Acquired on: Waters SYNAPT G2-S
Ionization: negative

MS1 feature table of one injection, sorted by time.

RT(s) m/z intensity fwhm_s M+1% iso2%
568 661.169 4.6e2 22 - -
569 253.218 4.7e3 3 19 -
569 351.148 2.6e3 7 15 -
569 297.244 7.2e2 6 - -
570 379.269 6.4e2 30 - -
570 371.099 5.1e2 12 - -
570 431.155 2.9e2 8 - -
571 355.159 4.8e3 10 - -
571 469.225 5.9e2 12 28 -
571 269.046 5.2e2 68 - -
571 253.052 5.0e2 15 23 -
571 348.999 3.4e2 10 - -
573 188.986 4.6e2 50 - -
573 337.039 3.1e2 13 - -
573 204.981 3.1e2 45 - -
574 153.019 5.4e2 15 - -
574 344.153 3.1e2 25 - -
575 377.164 5.3e3 4 21 -
575 347.221 4.4e3 3 - -
575 407.154 1.9e3 3 - -
575 429.194 7.0e2 9 - -
575 136.891 4.5e2 5 - -
576 365.234 1.6e3 9 - -
576 551.249 1.0e3 14 46 -
576 263.057 3.2e2 6 - -
577 596.293 5.5e2 34 - -
577 469.230 4.0e2 21 - -
577 200.497 3.7e2 5 - -
578 333.008 5.2e2 23 - -
579 327.127 1.3e3 21 - -
579 200.986 5.7e2 47 - -
579 193.087 4.0e2 12 - -
579 339.129 3.5e2 11 - -
580 369.174 8.5e2 20 - -
580 433.333 6.6e2 4 - -
580 248.960 3.7e2 14 - -
580 271.065 3.5e2 4 - -
580 485.221 2.9e2 19 - -
581 339.148 1.8e3 5 - -
581 285.117 9.6e2 13 - -
